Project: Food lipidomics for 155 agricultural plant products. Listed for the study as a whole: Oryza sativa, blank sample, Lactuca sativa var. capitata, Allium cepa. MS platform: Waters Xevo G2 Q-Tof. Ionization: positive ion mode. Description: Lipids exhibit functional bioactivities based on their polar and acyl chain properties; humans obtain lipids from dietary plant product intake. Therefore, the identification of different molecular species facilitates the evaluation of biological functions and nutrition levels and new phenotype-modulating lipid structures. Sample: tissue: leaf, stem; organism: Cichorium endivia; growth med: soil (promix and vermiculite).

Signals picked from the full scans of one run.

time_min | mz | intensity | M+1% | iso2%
2.27 | 663.447 | 6.3e2 | - | -
2.27 | 265.253 | 4.4e2 | - | -
2.27 | 149.023 | 4.4e2 | - | -
2.29 | 332.279 | 1.1e3 | - | -
2.29 | 188.963 | 6.3e2 | - | -
2.29 | 149.935 | 5.7e2 | - | -
2.29 | 650.431 | 5.4e2 | - | -
2.30 | 185.120 | 9.2e2 | - | -
2.30 | 118.088 | 4.3e2 | - | -
2.30 | 856.531 | 3.2e2 | - | -
2.31 | 629.460 | 7.8e2 | - | -
2.31 | 720.478 | 5.5e2 | - | -
2.31 | 353.326 | 4.0e2 | - | -
2.32 | 170.129 | 6.6e2 | - | -
2.32 | 720.505 | 5.4e2 | - | -
2.32 | 816.528 | 3.0e2 | - | -
2.33 | 593.280 | 1.3e3 | - | -
2.33 | 715.474 | 8.6e2 | - | -
2.33 | 584.418 | 7.5e2 | - | -
2.33 | 335.257 | 5.6e2 | - | -
2.33 | 842.564 | 4.6e2 | - | -
2.33 | 716.467 | 3.0e2 | - | -
2.34 | 767.502 | 1.5e3 | 27 | -
2.34 | 772.505 | 1.4e3 | - | -
2.34 | 747.405 | 1.0e3 | - | -
2.34 | 758.447 | 4.4e2 | - | -
2.34 | 740.502 | 4.3e2 | - | -
2.34 | 824.536 | 3.6e2 | - | -
2.35 | 567.379 | 1.2e3 | - | -
2.35 | 678.426 | 1.2e3 | - | -
2.35 | 581.405 | 6.5e2 | - | -
2.35 | 568.403 | 4.8e2 | - | -
2.35 | 992.563 | 4.8e2 | - | -
2.35 | 690.432 | 4.1e2 | - | -
2.36 | 676.451 | 5.2e2 | - | -
2.36 | 190.958 | 5.0e2 | - | -
2.36 | 629.475 | 3.3e2 | - | -
2.37 | 743.427 | 9.7e2 | - | -
2.37 | 559.409 | 8.6e2 | 44 | -
2.37 | 661.435 | 5.6e2 | - | -
2.37 | 756.476 | 3.2e2 | - | -
2.39 | 368.309 | 8.5e2 | - | -
2.39 | 986.621 | 7.0e2 | - | -
2.39 | 428.337 | 6.8e2 | 23 | -
2.39 | 1002.577 | 6.4e2 | 51 | -
2.39 | 991.563 | 4.2e2 | - | -
2.39 | 776.471 | 4.1e2 | - | -
2.39 | 609.405 | 3.4e2 | - | -
2.40 | 721.448 | 1.5e3 | - | -
2.40 | 739.494 | 4.0e2 | - | -
2.40 | 560.393 | 3.2e2 | - | -
2.41 | 827.536 | 1.2e3 | 37 | -
2.41 | 777.480 | 5.5e2 | 58 | -
2.41 | 271.272 | 3.4e2 | - | -
2.41 | 491.343 | 3.0e2 | - | -
2.42 | 680.485 | 9.6e2 | - | -
2.42 | 568.431 | 4.9e2 | - | -
2.42 | 582.393 | 4.4e2 | - | -
2.42 | 839.532 | 4.2e2 | - | -
2.44 | 719.451 | 6.4e2 | - | -
2.44 | 662.418 | 6.0e2 | - | -
2.44 | 285.229 | 3.8e2 | - | -
2.46 | 354.342 | 1.4e3 | 24 | -
2.46 | 383.311 | 7.5e2 | - | -
2.46 | 149.021 | 5.8e2 | - | -
2.46 | 118.089 | 4.5e2 | - | -
2.48 | 1151.336 | 1.0e3 | - | -
2.48 | 639.433 | 9.1e2 | - | -
2.50 | 149.932 | 8.7e2 | - | -
2.50 | 617.422 | 8.5e2 | - | -
2.50 | 379.287 | 3.0e2 | - | -
2.54 | 547.390 | 9.3e2 | 51 | -
2.54 | 228.195 | 8.2e2 | - | -
2.54 | 609.448 | 4.2e2 | - | -
2.56 | 829.511 | 1.4e3 | - | -
2.56 | 167.107 | 9.7e2 | - | -
2.56 | 582.405 | 7.9e2 | - | -
2.56 | 645.417 | 6.1e2 | - | -
2.56 | 349.252 | 5.7e2 | - | -
2.56 | 473.336 | 5.1e2 | - | -
2.56 | 283.202 | 3.8e2 | - | -
2.56 | 775.486 | 3.3e2 | - | -
2.58 | 581.405 | 9.4e2 | - | -
2.58 | 659.467 | 5.7e2 | - | -
2.58 | 752.465 | 4.7e2 | - | -
2.58 | 581.386 | 4.5e2 | - | -
2.60 | 487.385 | 1.4e3 | - | -
2.60 | 823.532 | 7.9e2 | - | -
2.60 | 619.433 | 7.6e2 | - | -
2.60 | 586.433 | 6.0e2 | - | -
2.60 | 643.474 | 4.6e2 | - | -
2.60 | 339.273 | 3.9e2 | - | -
2.60 | 790.544 | 3.0e2 | - | -
2.67 | 766.513 | 4.6e2 | - | -
2.69 | 509.358 | 9.3e2 | - | -
2.69 | 301.212 | 6.0e2 | - | -
2.71 | 175.149 | 1.4e3 | - | -
2.71 | 209.152 | 1.1e3 | - | -
2.71 | 617.426 | 9.8e2 | - | -
2.71 | 328.323 | 7.3e2 | - | -
2.71 | 193.155 | 6.2e2 | - | -
2.71 | 975.569 | 6.1e2 | - | -
2.71 | 734.470 | 6.0e2 | - | -
2.71 | 445.311 | 3.4e2 | - | -
2.71 | 791.529 | 3.1e2 | - | -
2.72 | 773.515 | 1.2e3 | - | -
2.72 | 991.563 | 8.1e2 | 62 | -
2.72 | 209.157 | 7.0e2 | - | -
2.72 | 619.422 | 3.8e2 | - | -
2.74 | 968.592 | 1.5e3 | 71 | -
2.74 | 796.523 | 3.6e2 | - | -
2.74 | 391.288 | 3.4e2 | - | -
2.76 | 616.420 | 4.5e2 | - | -
2.76 | 170.127 | 3.7e2 | - | -
2.76 | 810.524 | 4.9e2 | - | -
2.76 | 600.337 | 3.0e2 | - | -
2.77 | 271.208 | 5.2e2 | - | -
2.79 | 604.410 | 5.2e2 | - | -
2.79 | 569.442 | 4.9e2 | - | -
2.81 | 822.560 | 9.7e2 | - | -
2.81 | 463.378 | 3.1e2 | - | -
2.83 | 792.505 | 4.0e2 | - | -
2.84 | 659.484 | 3.8e2 | 43 | -
2.84 | 445.398 | 3.1e2 | - | -
2.85 | 193.159 | 1.1e3 | - | -
2.85 | 211.170 | 8.2e2 | - | -
2.85 | 444.378 | 7.9e2 | - | -
2.85 | 181.161 | 5.0e2 | - | -
2.85 | 820.531 | 4.2e2 | - | -
2.85 | 520.354 | 8.9e2 | 36 | -
2.85 | 209.155 | 4.8e2 | - | -
2.85 | 441.292 | 3.9e2 | - | -
2.87 | 147.932 | 8.6e2 | - | -
2.87 | 747.481 | 7.2e2 | - | -
2.87 | 501.388 | 6.9e2 | - | -
2.87 | 301.216 | 3.7e2 | - | -
2.89 | 491.354 | 1.4e3 | 41 | -
2.89 | 604.442 | 1.4e3 | - | -
2.89 | 970.617 | 9.9e2 | 89 | -
2.89 | 501.394 | 7.9e2 | - | -
2.90 | 822.538 | 1.0e3 | - | -
2.90 | 690.522 | 4.5e2 | - | -
2.90 | 831.554 | 3.3e2 | - | -
2.92 | 371.328 | 7.6e2 | - | -
2.92 | 762.482 | 3.5e2 | - | -
2.92 | 441.792 | 3.2e2 | - | -
2.94 | 790.535 | 1.5e3 | - | -
2.94 | 393.294 | 1.5e3 | - | -
2.94 | 412.777 | 4.7e2 | - | -
2.94 | 335.255 | 4.3e2 | - | -
2.94 | 434.294 | 3.4e2 | - | -
2.94 | 199.171 | 3.1e2 | - | -
2.96 | 755.506 | 1.2e3 | - | -
2.96 | 849.586 | 9.7e2 | - | -
2.96 | 794.530 | 9.3e2 | 74 | 38
2.96 | 565.398 | 6.8e2 | - | -
2.96 | 847.567 | 6.2e2 | - | -
2.96 | 756.529 | 5.7e2 | - | -
2.96 | 341.306 | 3.7e2 | - | -
2.96 | 820.543 | 3.1e2 | - | -
3.00 | 796.552 | 7.1e2 | - | -
3.00 | 502.404 | 6.4e2 | - | -
3.00 | 339.325 | 4.9e2 | - | -
3.02 | 811.504 | 8.1e2 | - | -
3.02 | 840.529 | 3.9e2 | - | -
3.04 | 420.771 | 1.4e3 | 46 | -
3.04 | 442.302 | 5.3e2 | - | -
3.05 | 842.530 | 1.5e3 | - | -
3.05 | 434.805 | 1.0e3 | 62 | -
3.05 | 433.802 | 7.1e2 | - | -
3.08 | 350.263 | 6.8e2 | - | -
3.08 | 414.280 | 5.4e2 | - | -
3.08 | 778.488 | 3.5e2 | - | -
3.08 | 818.558 | 3.4e2 | - | -
3.10 | 824.577 | 7.4e2 | - | -
3.10 | 442.803 | 6.9e2 | 90 | -
3.10 | 190.960 | 5.7e2 | - | -
3.10 | 149.932 | 4.4e2 | - | -
3.12 | 261.151 | 8.6e2 | - | -
3.12 | 413.269 | 7.8e2 | - | -
3.12 | 191.070 | 6.7e2 | - | -
3.12 | 328.321 | 4.0e2 | - | -
3.12 | 788.575 | 3.0e2 | - | -
3.12 | 129.102 | 3.0e2 | - | -
3.14 | 775.530 | 1.4e3 | - | -
3.14 | 814.544 | 1.4e3 | - | -
3.14 | 772.542 | 9.8e2 | 40 | -
3.14 | 816.527 | 8.9e2 | - | -
3.14 | 813.528 | 7.5e2 | - | -
3.14 | 170.128 | 7.3e2 | - | -
3.14 | 435.803 | 5.3e2 | - | -
3.14 | 325.309 | 5.0e2 | - | -
3.14 | 251.132 | 3.6e2 | - | -
3.16 | 613.472 | 1.6e3 | - | -
3.16 | 791.527 | 1.4e3 | - | -
3.16 | 424.794 | 9.1e2 | - | -
3.16 | 813.508 | 9.1e2 | - | -
3.16 | 827.574 | 8.7e2 | - | -
3.16 | 799.565 | 4.0e2 | - | -
3.16 | 715.514 | 3.8e2 | - | -
